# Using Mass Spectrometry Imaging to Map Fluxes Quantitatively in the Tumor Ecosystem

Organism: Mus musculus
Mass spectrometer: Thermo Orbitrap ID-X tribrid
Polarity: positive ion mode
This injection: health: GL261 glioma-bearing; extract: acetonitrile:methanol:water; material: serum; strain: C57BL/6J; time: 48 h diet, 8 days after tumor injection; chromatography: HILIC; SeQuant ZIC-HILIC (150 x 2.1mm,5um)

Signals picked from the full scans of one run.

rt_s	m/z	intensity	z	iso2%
35	95.086	1.8e5	-	-
35	158.154	1.8e5	-	-
35	90.091	1.8e5	-	-
35	192.102	1.7e5	-	-
35	83.060	1.7e5	-	-
35	169.086	1.6e5	-	-
35	299.258	1.6e5	-	-
35	111.080	1.6e5	-	-
35	97.076	1.5e5	-	-
35	447.347	1.4e5	-	-
35	282.279	1.4e5	-	-
35	124.076	1.3e5	-	-
35	195.123	1.3e5	-	-
35	338.342	1.3e5	-	-
35	391.284	1.2e5	-	-
35	101.060	1.2e5	-	-
35	239.149	1.2e5	-	-
35	113.107	1.2e5	-	-
35	183.102	1.2e5	-	-
35	125.071	1.1e5	-	-
35	194.085	1.1e5	-	-
35	128.071	1.0e5	-	-
35	81.070	9.4e4	-	-
35	111.044	9.3e4	-	-
35	137.096	9.2e4	-	-
35	163.075	9.2e4	-	-
35	99.044	9.2e4	-	-
35	279.102	9.0e4	-	-
35	141.091	8.7e4	-	-
35	153.091	8.7e4	-	-
35	116.071	8.7e4	-	-
35	109.065	8.7e4	-	-
35	180.102	8.5e4	-	-
35	167.107	8.0e4	-	-
35	163.133	7.9e4	-	-
35	420.332	7.4e4	-	-
35	302.196	7.2e4	-	-
35	295.227	6.9e4	-	-
35	267.195	6.3e4	-	-
35	227.128	6.2e4	-	-
35	95.049	6.1e4	-	-
35	181.122	5.9e4	-	-
35	114.066	5.7e4	-	-
35	171.138	5.6e4	-	-
35	123.055	5.1e4	-	-
35	110.060	4.9e4	-	-
35	136.062	4.6e4	-	-
35	175.148	4.4e4	-	-
35	151.112	4.4e4	-	-
35	482.363	4.3e4	-	-
37	109.101	1.5e5	-	-
37	111.055	1.0e5	-	-
37	201.102	8.2e4	-	-
37	139.075	7.2e4	-	-
37	121.101	7.0e4	-	-
37	155.107	5.3e4	-	-
39	118.065	1.8e5	-	-
39	239.139	1.4e5	-	-
39	113.060	7.4e4	-	-
39	164.107	2.6e4	-	-
41	327.232	1.7e5	-	-
41	492.324	1.7e5	-	-
41	279.232	1.3e5	-	-
41	221.154	8.7e4	-	-
41	105.070	8.4e4	-	-
41	165.091	6.5e4	-	-
41	179.107	5.6e4	-	-
41	237.185	3.7e4	-	-
43	301.216	1.3e5	-	-
43	548.325	1.2e5	-	-
43	119.085	1.2e5	-	-
43	319.227	1.2e5	-	-
43	534.346	1.1e5	-	-
43	748.527	8.4e4	-	-
43	158.096	4.9e4	-	-
43	107.060	2.9e4	-	-
43	414.233	2.7e4	-	-
45	562.319	1.8e5	-	-
45	502.316	1.7e5	-	-
45	470.384	1.6e5	-	-
45	253.143	1.4e5	-	-
45	181.086	8.2e4	-	-
45	239.164	8.0e4	-	-
45	708.511	8.0e4	-	-
45	485.290	7.7e4	-	-
45	799.596	7.3e4	-	-
45	517.330	6.1e4	-	-
45	621.303	6.0e4	-	-
45	265.180	5.4e4	-	-
45	444.332	4.6e4	-	-
45	856.576	4.0e4	-	-
45	115.054	3.7e4	-	-
47	830.569	1.8e5	-	-
47	779.649	1.8e5	1	68
47	237.148	1.8e5	-	-
47	87.401	1.6e5	-	-
47	831.572	1.6e5	-	-
47	805.557	1.6e5	-	-
47	87.735	1.4e5	-	-
47	804.553	1.4e5	-	-
47	746.606	1.4e5	1	-
47	84.398	1.3e5	-	-
47	87.512	1.1e5	-	-
47	737.579	1.1e5	-	-
47	87.624	8.8e4	-	-
47	84.844	8.2e4	-	-
47	738.582	8.0e4	-	-
47	255.159	8.0e4	-	-
47	87.847	7.8e4	-	-
47	742.574	6.5e4	-	-
47	857.580	6.3e4	1	-
47	90.067	6.3e4	-	-
47	796.583	6.3e4	1	-
47	720.591	6.2e4	-	-
47	84.955	6.2e4	-	-
47	750.622	5.9e4	-	-
47	86.953	5.7e4	-	-
47	85.067	5.7e4	-	-
47	90.401	5.4e4	-	-
47	89.954	5.2e4	-	-
47	803.625	4.9e4	1	-
47	90.065	4.4e4	-	-
47	743.599	4.1e4	-	-
47	90.176	2.9e4	-	-
49	84.731	1.6e5	-	-
49	811.668	1.5e5	1	-
49	84.508	1.4e5	-	-
49	87.623	1.4e5	-	-
49	87.846	1.3e5	-	-
49	84.509	1.3e5	-	-
49	744.591	1.2e5	1	-
49	98.984	1.2e5	-	-
49	84.732	1.2e5	-	-
49	87.176	1.1e5	-	-
49	87.287	1.1e5	-	-
49	437.193	9.8e4	-	-
49	84.843	9.2e4	-	-
49	86.952	8.6e4	-	-
49	784.665	8.4e4	1	59
49	84.954	8.2e4	-	-
49	89.953	7.6e4	-	-
49	87.286	7.5e4	-	-
49	715.615	7.1e4	-	-
49	87.957	6.8e4	-	-
49	85.066	6.8e4	-	-
49	749.617	6.6e4	-	-
49	739.585	6.3e4	-	-
49	458.234	6.2e4	-	-
49	536.212	6.1e4	-	-
49	85.177	5.9e4	-	-
49	87.063	5.7e4	-	-
49	87.399	5.6e4	-	-
49	88.069	5.4e4	-	-
49	90.178	5.3e4	-	-
49	89.619	5.1e4	-	-
49	789.679	5.0e4	-	-
49	468.389	4.8e4	-	-
49	89.842	4.8e4	-	-
49	87.175	4.6e4	-	-
49	87.177	4.5e4	-	-
49	89.730	4.4e4	-	-
49	85.178	4.4e4	-	-
51	91.054	1.8e5	-	-
51	397.201	1.7e5	1	-
51	295.118	1.6e5	-	-
51	226.180	1.0e5	-	-
51	706.584	1.0e5	-	-
51	195.138	9.2e4	-	-
51	708.592	8.3e4	-	-
51	707.588	7.5e4	-	-
51	732.553	7.3e4	1	-
51	107.086	6.5e4	-	-
51	731.606	6.4e4	-	-
51	488.358	6.3e4	-	-
51	744.554	6.3e4	-	-
51	603.293	5.4e4	-	-
51	106.053	4.9e4	-	-
51	209.154	2.9e4	-	-
53	309.227	1.8e5	-	-
53	223.169	1.7e5	-	-
53	701.559	1.7e5	1	-
53	244.227	1.6e5	-	-
53	533.325	1.5e5	-	-
53	272.258	8.9e4	-	-
53	709.595	8.4e4	-	-
53	689.559	7.9e4	1	-
53	256.263	7.7e4	-	-
53	286.274	6.2e4	-	-
53	304.175	4.8e4	-	-
55	316.321	1.8e5	-	-
55	538.387	1.7e5	1	-
55	173.410	1.6e5	-	-
55	207.159	1.1e5	-	-
55	483.318	8.0e4	-	-
55	260.222	6.7e4	-	-
55	580.360	5.5e4	-	-
55	713.609	4.1e4	-	-
57	499.371	1.5e5	-	-
57	508.340	1.3e5	1	-
57	457.303	1.1e5	-	-
57	550.387	9.0e4	-	-
57	209.138	5.8e4	-	-
57	567.326	5.0e4	-	-
57	123.117	4.4e4	-	-
57	476.277	4.2e4	-	-
59	496.361	1.6e5	-	-
59	428.374	1.2e5	-	-
59	454.293	1.1e5	-	-
59	480.345	1.0e5	-	-
59	104.107	9.6e4	-	-
59	184.070	8.4e4	-	-
59	130.837	6.5e4	-	-
59	516.375	5.4e4	-	-
61	538.409	1.8e5	-	-
61	290.269	1.4e5	-	-
61	485.371	1.3e5	-	-
61	480.309	1.3e5	1	58
61	551.381	9.4e4	-	-
61	130.084	7.7e4	-	-
61	536.372	7.5e4	-	-
62	453.343	1.7e5	-	-
62	173.408	1.7e5	-	-
62	262.238	1.6e5	-	-
62	217.106	1.4e5	-	-
62	370.295	1.0e5	-	-
62	162.058	7.8e4	-	-
62	552.375	7.7e4	-	-
62	470.315	7.5e4	-	-
62	511.350	5.9e4	-	-
62	226.144	4.8e4	-	-
62	93.040	4.6e4	-	-
64	91.054	1.8e5	-	-
64	152.071	1.7e5	-	-
64	177.112	1.4e5	-	-
64	185.128	1.1e5	-	-
64	104.107	9.7e4	-	-
64	174.112	9.5e4	-	-
64	566.322	8.3e4	-	-
64	244.154	7.3e4	-	-
64	196.133	6.3e4	-	-
64	241.154	5.5e4	-	-
64	200.165	4.0e4	-	-
66	232.154	1.8e5	-	-
66	234.161	1.4e5	-	-
66	118.086	1.3e5	-	-
66	111.044	1.3e5	-	-
66	103.955	1.3e5	-	-
66	118.123	1.2e5	-	-
66	86.060	1.1e5	-	-
66	166.098	8.4e4	-	-
66	150.055	7.2e4	-	-
66	252.940	7.2e4	-	-
66	194.118	6.5e4	-	-
68	123.964	1.7e5	-	-
68	95.060	1.2e5	-	-
68	214.091	9.5e4	-	-
68	127.073	7.3e4	-	-
68	234.077	7.1e4	-	-
68	106.086	6.4e4	-	-
68	129.102	5.4e4	-	-
68	210.134	3.6e4	-	-
68	127.050	3.6e4	-	-
68	139.027	3.4e4	-	-
68	93.045	2.2e4	-	-
71	100.112	7.6e4	-	-
71	461.273	4.7e4	-	-
71	92.016	4.4e4	-	-
71	279.102	3.8e4	-	-
71	181.122	3.6e4	-	-
71	242.284	3.3e4	-	-
73	112.051	3.2e4	-	-
73	338.342	2.9e4	-	-
75	74.096	1.7e5	-	-
75	131.118	3.5e4	-	-
75	333.335	3.2e4	-	-
75	251.070	2.6e4	-	-
75	139.123	2.2e4	-	-
77	348.202	3.4e4	-	-
77	227.201	3.0e4	-	-
79	258.279	8.5e4	-	-
79	133.096	4.4e4	-	-
79	304.175	3.7e4	-	-
79	203.183	1.7e4	-	-
81	153.066	1.7e5	1	-
81	154.050	1.6e5	-	-
81	108.044	2.8e4	-	-
81	102.091	2.0e4	-	-
81	236.168	1.8e4	-	-
81	538.539	1.7e4	-	-
83	99.044	4.6e4	-	-
83	99.080	2.6e4	-	-
83	362.217	2.4e4	-	-
83	403.233	2.1e4	-	-
85	155.107	4.1e4	-	-
85	364.233	2.1e4	-	-
87	113.060	1.2e5	-	-
87	111.080	6.4e4	-	-
87	214.180	5.9e4	-	-
87	169.086	5.9e4	-	-
87	199.180	5.7e4	-	-
87	121.101	4.8e4	-	-
87	250.119	4.2e4	-	-
87	681.484	3.3e4	-	-
87	163.075	2.7e4	-	-
87	237.185	2.2e4	-	-
87	209.117	2.2e4	-	-
87	93.070	2.0e4	-	-
87	229.143	1.9e4	-	-
87	306.191	1.9e4	-	-
87	263.149	1.9e4	-	-
87	215.128	1.9e4	-	-
87	193.122	1.9e4	-	-
87	135.117	1.7e4	-	-
87	157.086	1.4e4	-	-
89	172.133	1.1e5	-	-
89	97.065	1.1e5	-	-
89	192.102	1.0e5	-	-
89	137.096	6.7e4	-	-
89	123.093	5.8e4	-	-
89	183.102	5.6e4	-	-
89	115.075	4.6e4	-	-
89	282.279	4.4e4	-	-
89	537.535	4.3e4	-	-
89	109.065	4.3e4	-	-
89	195.138	4.0e4	-	-
89	211.133	4.0e4	-	-
89	663.454	3.6e4	-	-
89	290.160	3.4e4	-	-
89	165.091	3.3e4	-	-
89	269.247	3.3e4	-	-
89	227.128	3.3e4	-	-
89	141.091	3.2e4	-	-
89	179.107	3.2e4	-	-
89	392.228	3.0e4	-	-
89	410.238	2.9e4	-	-
89	255.159	2.8e4	-	-
89	334.186	2.7e4	-	-
89	213.149	2.6e4	-	-
89	408.223	2.6e4	-	-
89	139.112	2.6e4	-	-
89	531.408	2.5e4	-	-
89	426.233	2.5e4	-	-
89	276.159	2.4e4	-	-
89	173.117	2.2e4	-	-
89	364.197	2.0e4	-	-
89	387.180	2.0e4	-	-
89	396.223	2.0e4	-	-
89	177.127	1.7e4	-	-
89	398.238	1.6e4	-	-
89	346.222	1.5e4	-	-
91	380.228	3.1e4	-	-
91	400.306	2.8e4	-	-
91	565.567	2.6e4	-	-
91	378.212	2.2e4	-	-
91	149.060	1.9e4	-	-
91	239.128	1.7e4	-	-
91	414.233	1.6e4	-	-
93	336.202	3.4e4	-	-
93	226.180	2.8e4	-	-
93	466.265	2.2e4	-	-
93	533.325	2.1e4	-	-
93	171.138	2.1e4	-	-
93	208.133	2.1e4	-	-
93	296.258	1.9e4	-	-
93	424.342	1.8e4	-	-
93	149.132	1.6e4	-	-
95	107.073	9.8e4	-	-
95	527.296	5.7e4	-	-
95	161.107	4.8e4	-	-
95	278.175	2.7e4	-	-
97	529.303	8.9e4	-	-
97	122.086	7.1e4	-	-
97	173.410	5.8e4	-	-
97	150.128	4.9e4	-	-
97	154.123	4.2e4	-	-
97	123.097	4.0e4	-	-
97	122.088	3.7e4	-	-
97	243.170	3.5e4	-	-
97	599.320	3.0e4	-	-
97	170.154	2.8e4	-	-
97	212.165	2.4e4	-	-
97	80.045	2.4e4	-	-
97	556.442	1.9e4	-	-
99	158.096	6.0e4	-	-
99	302.196	3.8e4	-	-
99	598.317	3.1e4	-	-
99	182.154	2.8e4	-	-
99	664.460	2.4e4	-	-
101	192.138	8.5e4	-	-
101	526.293	8.4e4	-	-
101	480.309	5.2e4	-	-
101	483.318	3.4e4	-	-
101	226.144	3.0e4	-	-
101	144.985	2.9e4	-	-
101	206.154	2.8e4	-	-
101	577.327	2.6e4	-	-
101	684.203	2.3e4	-	-
101	176.107	2.3e4	-	-
103	502.293	1.8e5	1	-
103	545.333	1.2e5	-	-
